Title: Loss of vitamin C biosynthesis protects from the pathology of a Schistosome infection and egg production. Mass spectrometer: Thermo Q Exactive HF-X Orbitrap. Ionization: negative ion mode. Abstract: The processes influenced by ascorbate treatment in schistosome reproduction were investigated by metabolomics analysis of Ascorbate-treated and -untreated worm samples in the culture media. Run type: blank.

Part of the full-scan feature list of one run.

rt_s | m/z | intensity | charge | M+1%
252 | 234.981 | 8.5e4 | - | -
252 | 384.894 | 7.6e4 | - | -
252 | 141.029 | 4.8e4 | - | -
253 | 101.042 | 5.5e4 | - | -
253 | 183.139 | 4.8e4 | - | -
254 | 140.986 | 1.4e5 | - | -
254 | 286.917 | 1.3e5 | - | -
254 | 236.919 | 7.4e4 | - | -
255 | 157.062 | 6.2e4 | - | -
255 | 171.834 | 6.2e4 | - | -
255 | 191.056 | 4.9e4 | - | -
256 | 82.954 | 3.5e5 | - | -
256 | 255.242 | 7.8e4 | - | -
256 | 173.831 | 7.3e4 | - | -
256 | 513.155 | 6.3e4 | - | -
256 | 166.015 | 5.3e4 | - | -
257 | 302.948 | 1.0e5 | - | -
259 | 112.052 | 5.8e5 | - | -
259 | 283.261 | 1.1e5 | - | -
259 | 286.974 | 6.8e4 | - | -
260 | 170.833 | 1.2e6 | 1 | 6
260 | 174.829 | 2.4e5 | - | -
260 | 84.951 | 1.2e5 | - | -
260 | 239.140 | 7.2e4 | - | -
260 | 130.023 | 6.5e4 | - | -
261 | 110.976 | 1.2e6 | - | -
261 | 233.030 | 5.1e4 | - | -
261 | 170.082 | 5.0e4 | - | -
262 | 148.061 | 2.5e5 | - | -
262 | 124.004 | 6.4e4 | - | -
262 | 207.089 | 4.8e4 | - | -
263 | 227.104 | 2.4e5 | - | -
263 | 246.981 | 1.6e5 | - | -
263 | 368.920 | 7.7e4 | - | -
263 | 123.020 | 5.0e4 | - | -
264 | 94.981 | 1.2e6 | - | -
264 | 151.061 | 3.4e5 | - | -
264 | 140.986 | 1.4e5 | - | -
264 | 151.040 | 1.0e5 | - | -
264 | 176.826 | 8.5e4 | - | -
